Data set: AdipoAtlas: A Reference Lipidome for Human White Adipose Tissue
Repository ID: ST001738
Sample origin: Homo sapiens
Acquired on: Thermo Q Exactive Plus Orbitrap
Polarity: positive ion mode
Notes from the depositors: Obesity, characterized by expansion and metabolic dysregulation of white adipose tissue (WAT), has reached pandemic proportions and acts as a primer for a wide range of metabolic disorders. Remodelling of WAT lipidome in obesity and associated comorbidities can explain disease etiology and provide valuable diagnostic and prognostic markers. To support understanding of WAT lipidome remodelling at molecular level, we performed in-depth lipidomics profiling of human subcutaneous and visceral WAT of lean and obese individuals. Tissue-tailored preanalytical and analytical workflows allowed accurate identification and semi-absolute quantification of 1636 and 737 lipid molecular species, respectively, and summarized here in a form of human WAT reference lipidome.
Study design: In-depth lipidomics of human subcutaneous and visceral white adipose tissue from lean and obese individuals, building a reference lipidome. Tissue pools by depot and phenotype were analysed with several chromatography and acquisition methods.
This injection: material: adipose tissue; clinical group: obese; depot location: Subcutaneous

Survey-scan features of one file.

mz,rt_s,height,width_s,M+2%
214.084,1095,1.3e6,12,-
876.569,1095,3.5e6,13,16
824.556,1095,1.7e6,15,-
199.189,1095,1.7e6,7,-
809.084,1096,2.0e6,12,-
114.092,1096,1.4e6,4,-
445.636,1096,6.4e5,10,-
146.980,1096,2.9e6,4,-
149.023,1096,2.0e6,4,-
214.095,1096,1.4e6,21,-
214.085,1098,9.6e5,5,-
102.092,1099,3.7e6,7,-
149.023,1099,2.1e6,3,-
752.558,1099,2.8e6,9,-
755.603,1099,7.2e5,9,-
778.575,1100,6.2e5,9,-
766.535,1101,6.1e5,9,-
223.096,1101,1.3e6,27,-
744.553,1102,3.8e6,10,-
579.438,1102,1.0e6,10,-
786.638,1102,6.4e5,6,-
733.621,1102,3.2e6,15,-
634.540,1102,2.9e6,10,-
639.495,1102,2.1e6,9,15
776.559,1102,1.4e6,9,-
541.483,1102,8.8e5,9,-
657.467,1102,6.4e5,12,-
102.092,1103,3.8e6,4,-
159.011,1103,2.1e6,23,-
214.085,1103,1.4e6,19,-
149.023,1104,2.1e6,3,-
285.242,1105,3.2e6,10,-
567.498,1105,3.0e6,9,-
524.540,1105,2.2e6,10,12
1155.971,1105,1.8e6,8,32
797.625,1105,1.1e6,12,-
1181.987,1105,1.1e6,9,-
643.529,1105,5.9e5,9,-
665.511,1105,4.6e6,12,-
605.454,1105,3.9e6,13,7
339.289,1105,3.6e6,10,-
314.277,1105,1.3e6,10,-
1129.955,1105,8.4e5,10,34
141.000,1106,5.0e6,10,-
214.095,1106,1.5e6,17,-
215.095,1106,5.8e5,4,-
184.073,1107,1.3e6,4,-
159.030,1107,1.1e6,32,-
146.980,1107,3.3e6,13,-
149.023,1107,2.2e6,4,-
102.092,1108,3.4e6,4,-
537.488,1108,1.0e6,26,-
340.292,1108,7.8e5,10,-
667.518,1108,6.1e5,11,-
681.485,1108,6.0e5,13,-
550.556,1108,5.8e6,11,9
311.258,1108,5.6e6,11,3
184.073,1108,1.7e6,2,-
686.571,1108,1.4e6,11,-
797.652,1108,9.5e5,23,16
772.611,1108,8.2e5,9,-
746.624,1109,1.2e6,11,-
691.527,1109,9.7e5,10,-
838.632,1109,8.7e5,17,-
747.598,1109,7.7e5,8,-
102.092,1110,2.7e6,4,-
149.023,1110,2.3e6,2,-
572.525,1110,1.2e6,25,-
745.619,1111,2.5e6,16,-
746.595,1112,4.7e6,9,-
572.538,1112,1.1e6,9,-
184.073,1112,1.9e6,4,-
214.084,1112,1.3e6,13,-
146.980,1113,2.8e6,3,-
834.598,1114,3.6e6,10,6
816.587,1115,3.8e6,10,-
102.092,1115,3.1e6,3,-
149.023,1115,2.4e6,8,-
184.073,1115,2.1e6,8,-
800.616,1115,1.0e6,18,-
808.544,1115,6.4e5,9,-
796.584,1116,8.5e5,11,-
796.612,1116,3.6e6,11,-
141.000,1117,4.3e6,4,-
728.558,1118,2.4e6,11,-
820.621,1118,1.8e6,22,-
822.637,1118,8.7e5,28,-
102.092,1118,3.2e6,3,-
593.514,1118,2.3e6,11,-
770.569,1118,1.3e6,10,20
603.525,1118,8.9e5,10,-
724.525,1118,8.8e5,11,-
613.550,1119,1.1e6,9,-
632.473,1119,1.9e6,17,-
149.023,1120,2.1e6,2,-
164.013,1120,1.1e6,47,-
704.549,1120,6.0e5,10,-
617.502,1120,3.1e6,15,-
657.485,1120,2.9e6,16,-
619.529,1120,2.1e6,10,12
118.065,1121,2.0e6,10,-
430.381,1121,6.2e5,9,-
631.470,1122,4.6e6,17,-
141.000,1122,4.6e6,5,-
337.273,1122,3.8e6,10,-
754.565,1122,2.2e6,9,-
214.084,1122,1.4e6,8,-
771.635,1122,9.7e5,15,-
775.544,1122,1.2e6,11,-
102.092,1124,3.8e6,8,-
774.540,1124,2.4e6,11,-
114.092,1124,1.5e6,44,-
658.489,1124,1.3e6,15,-
778.574,1124,1.3e6,10,-
774.627,1124,8.5e5,13,-
749.615,1124,6.0e5,16,-
772.622,1124,6.0e6,14,-
141.000,1125,4.8e6,4,-
149.023,1125,2.3e6,3,-
146.980,1127,3.3e6,9,-
773.625,1127,3.0e6,15,-
768.588,1127,3.9e6,14,-
797.625,1127,2.7e6,29,-
742.572,1127,2.0e6,18,-
792.587,1127,1.5e6,19,-
184.073,1127,1.5e6,6,-
141.000,1129,4.2e6,4,-
759.222,1129,8.8e5,9,-
588.533,1131,1.3e6,10,10
758.221,1131,1.2e6,9,-
103.956,1131,1.0e6,13,-
798.627,1131,8.1e5,17,-
226.951,1132,1.1e6,19,-
796.622,1133,5.4e6,27,-
118.065,1133,2.0e6,5,-
566.551,1133,9.5e5,11,-
793.591,1133,8.3e5,17,-
288.922,1133,5.8e5,15,-
818.603,1133,9.0e5,23,-
141.000,1134,4.9e6,6,-
146.980,1134,3.3e6,11,-
214.084,1134,1.6e6,11,-
118.065,1136,2.0e6,3,-
141.000,1136,4.7e6,10,-
214.085,1136,1.6e6,13,-
160.023,1136,7.8e5,59,-
667.527,1138,1.8e6,10,12
614.548,1138,7.8e5,8,-
838.632,1138,2.3e6,15,16
662.572,1138,1.5e6,10,13
605.584,1138,1.3e6,9,10
118.065,1139,2.0e6,7,-
563.503,1140,1.5e6,10,-
125.986,1140,9.2e5,21,-
647.501,1140,7.7e5,9,-
592.566,1140,6.3e5,8,-
570.547,1140,6.0e5,9,-
603.496,1140,2.9e6,9,9
184.073,1140,1.8e6,11,-
901.638,1140,1.5e6,11,-
629.511,1140,1.4e6,10,10
577.480,1140,1.2e6,24,-
642.545,1140,7.7e5,9,-
849.624,1140,7.3e5,10,-
598.541,1141,2.7e6,10,9
625.560,1141,5.8e5,10,-
624.556,1143,1.4e6,11,-
149.023,1143,2.3e6,16,-
146.980,1144,3.0e6,10,-
118.065,1144,2.3e6,4,-
814.632,1145,5.6e6,14,16
184.073,1145,2.8e6,3,-
942.694,1145,2.6e6,7,19
586.540,1145,2.1e6,16,9
968.709,1145,1.0e6,9,24
836.614,1145,8.7e5,9,-
102.092,1146,4.7e6,3,-
591.496,1146,2.2e6,11,10
552.507,1146,7.2e5,14,-
299.258,1146,6.8e5,13,-
732.590,1146,6.6e5,26,-
214.084,1147,1.5e6,22,-
159.011,1148,2.3e6,30,-
118.065,1148,2.0e6,4,-
214.095,1150,1.5e6,14,-
184.073,1150,3.0e6,6,-
758.606,1150,7.7e5,13,-
849.606,1150,7.5e5,14,-
811.601,1151,5.6e6,19,-
797.593,1151,6.0e5,14,-
102.092,1152,2.5e6,4,-
826.571,1152,1.1e6,18,-
796.108,1152,6.7e5,10,-
118.065,1153,2.1e6,10,-
809.116,1154,6.9e5,11,-
141.000,1154,4.4e6,7,-
548.504,1154,3.7e6,10,9
149.023,1154,2.4e6,8,-
812.602,1154,1.2e6,18,-
785.586,1154,9.2e5,17,-
811.099,1154,8.2e5,13,-
754.574,1154,7.9e5,9,-
788.663,1154,6.2e5,13,-
788.655,1154,5.8e5,13,-
784.582,1156,1.9e6,21,-
746.569,1157,3.7e6,10,-
662.571,1157,1.3e6,10,13
688.587,1157,7.2e5,11,-
214.084,1158,1.4e6,10,-
102.092,1159,3.9e6,6,-
177.055,1159,2.6e6,75,-
768.551,1159,7.8e5,10,-
878.585,1159,2.6e6,21,-
361.274,1159,1.1e6,11,-
667.527,1159,7.7e5,10,-
875.622,1159,7.7e5,19,18
644.561,1160,1.7e6,17,-
102.092,1161,4.0e6,7,-
149.023,1161,2.4e6,10,-
114.092,1161,1.5e6,7,-
618.545,1161,4.6e6,11,12
601.518,1161,9.4e5,16,-
623.501,1162,4.8e6,9,10
199.189,1162,1.8e6,30,-
645.564,1162,8.1e5,15,-
639.475,1162,1.1e6,9,-
114.092,1163,1.6e6,3,-
650.520,1164,8.0e5,11,-
141.000,1165,5.2e6,9,-
118.065,1165,2.1e6,5,-
159.030,1165,1.2e6,30,-
236.071,1165,6.2e5,11,-
649.516,1166,2.1e6,11,-
226.951,1166,1.5e6,13,-
573.485,1166,1.5e6,7,-
798.637,1166,5.9e5,26,-
223.096,1167,1.4e6,86,-
311.258,1167,8.3e5,12,-
568.530,1168,7.6e5,11,-
149.023,1168,2.5e6,13,-
114.092,1170,1.7e6,19,-
146.980,1170,3.4e6,21,-
214.084,1171,1.8e6,17,-
103.956,1171,1.1e6,15,-
596.561,1171,6.4e5,9,-
118.065,1172,2.2e6,13,-
651.532,1172,1.1e6,11,-
832.698,1173,6.8e5,12,-
659.501,1173,2.6e6,19,-
780.590,1173,1.0e6,10,-
214.085,1174,1.7e6,11,-
141.000,1174,4.6e6,5,-
214.095,1174,1.6e6,16,-
620.561,1175,6.3e5,9,-
633.485,1175,4.8e6,18,-
660.504,1175,1.2e6,15,-
831.694,1175,1.2e6,12,-
570.546,1175,8.2e5,8,-
184.073,1175,8.0e5,8,-
337.274,1175,7.9e5,14,-
629.550,1175,6.4e5,12,-
621.545,1176,3.6e6,10,-
596.533,1176,3.4e6,10,-
646.576,1176,3.0e6,7,9
624.555,1176,2.8e6,9,7
1212.034,1176,2.7e6,10,38
667.527,1176,2.6e6,15,17
662.511,1176,2.0e6,14,7
685.498,1176,1.4e6,13,-
1241.060,1176,1.4e6,8,34
341.305,1176,8.9e5,10,-
604.602,1176,6.6e5,10,-
627.534,1176,5.8e5,10,-
102.092,1176,3.9e6,6,-
1238.050,1176,1.6e6,10,41
986.720,1176,1.4e6,9,-
936.705,1176,6.2e5,6,-
645.545,1177,6.4e5,7,-
588.547,1177,1.5e6,10,-
594.545,1178,1.8e6,11,-
569.514,1178,1.1e6,10,-
825.683,1178,6.4e5,16,-
762.656,1178,6.2e5,11,-
102.092,1180,2.8e6,2,-
212.074,1180,2.3e6,95,-
634.489,1180,2.2e6,17,-
761.653,1180,1.3e6,11,-
552.571,1180,9.0e5,9,-
341.296,1180,7.9e5,10,-
711.514,1180,6.5e5,13,-
149.023,1180,2.5e6,6,-
215.089,1180,1.7e6,299,-
620.521,1180,1.1e6,13,-
1186.018,1181,9.6e5,11,-
101.080,1181,8.0e5,240,-
630.618,1184,7.9e5,10,-
600.569,1184,2.6e6,9,-
159.011,1184,2.4e6,29,-
664.588,1184,1.8e6,10,9
607.470,1184,6.9e5,16,-
832.240,1184,6.9e5,10,-
600.556,1184,5.8e5,22,-
118.065,1186,2.1e6,5,-
125.986,1186,1.1e6,61,-
601.572,1186,1.1e6,9,-
833.240,1186,6.0e5,7,-
669.543,1186,2.0e6,9,10
199.189,1186,1.9e6,35,-
118.065,1187,2.0e6,11,-
214.095,1188,1.5e6,27,7
214.085,1188,1.5e6,14,-
149.023,1189,2.8e6,21,-
288.922,1189,7.1e5,20,-
103.956,1190,1.2e6,37,-
773.653,1191,5.8e6,15,12
795.635,1191,1.4e6,12,12
731.578,1191,1.1e6,10,-
620.598,1191,7.3e5,8,-
794.603,1191,7.0e5,16,-
114.092,1191,1.7e6,9,-
801.675,1191,1.2e6,19,-
994.716,1191,9.0e5,9,-
752.556,1191,6.8e5,11,-
972.734,1191,5.6e5,7,-
141.000,1192,5.5e6,23,-
730.574,1193,2.1e6,12,-
822.654,1193,1.3e6,14,-
631.527,1193,1.1e6,10,-
800.672,1194,4.6e6,17,-
164.013,1194,1.1e6,93,-
626.572,1194,7.3e5,10,-
226.951,1194,2.0e6,20,-
628.603,1196,2.1e6,8,11
746.606,1196,1.2e6,19,-
605.512,1196,1.0e6,13,10
632.530,1196,6.3e5,8,-
646.613,1196,5.8e6,9,10
772.621,1196,4.1e6,18,-
821.650,1196,2.5e6,15,-
684.569,1196,1.2e6,8,12
850.668,1196,6.1e5,16,18
114.092,1198,1.7e6,6,-
166.011,1198,5.7e5,220,-
146.980,1198,3.5e6,38,-
184.073,1199,1.2e6,5,-
616.564,1199,5.9e5,11,-
747.609,1199,5.7e5,13,-
118.065,1201,2.0e6,6,-
159.011,1202,2.3e6,6,-
141.000,1203,4.9e6,4,-
594.582,1203,6.7e5,10,-
159.030,1204,1.2e6,8,-
214.085,1204,1.6e6,14,-
141.000,1205,5.4e6,3,-
775.640,1205,1.1e6,16,-
838.676,1205,6.5e5,16,-
102.092,1206,3.0e6,4,-
118.065,1206,2.0e6,7,-
199.189,1206,1.8e6,4,-
214.084,1206,1.6e6,15,-
774.637,1207,2.1e6,18,-
903.653,1207,3.4e6,18,-
184.073,1207,2.5e6,9,-
851.640,1207,1.9e6,16,17
836.167,1207,1.5e6,12,-
426.319,1207,7.6e5,10,-
149.023,1208,2.4e6,4,-
159.011,1209,2.2e6,3,-
620.597,1209,1.9e6,8,-
970.725,1209,1.3e6,8,24
749.624,1209,1.1e6,19,-
602.587,1209,6.3e5,8,-
114.092,1210,1.6e6,11,-
631.527,1210,5.7e5,8,-
102.092,1211,3.8e6,3,-
748.621,1211,2.3e6,16,-
642.579,1211,1.2e6,8,11
832.663,1211,1.0e6,8,24
621.601,1211,7.5e5,9,-
766.655,1211,6.7e5,15,-
905.659,1211,6.1e5,17,-
118.065,1212,1.8e6,2,-
149.023,1213,2.5e6,4,-
159.011,1213,2.4e6,4,-
141.000,1214,4.8e6,8,-
118.065,1214,2.3e6,5,-
146.980,1214,3.1e6,6,-
159.030,1215,1.2e6,13,-
219.174,1216,5.9e5,32,-
141.000,1216,5.1e6,9,-
159.011,1216,2.3e6,5,-
214.095,1217,1.4e6,11,-
823.160,1217,1.0e6,15,-
184.073,1218,3.0e6,20,-
114.092,1218,1.5e6,6,-
149.023,1218,2.5e6,5,-
790.678,1219,1.6e6,13,-
816.647,1219,1.4e6,17,-
810.152,1219,7.8e5,11,-
104.107,1219,5.8e5,41,-
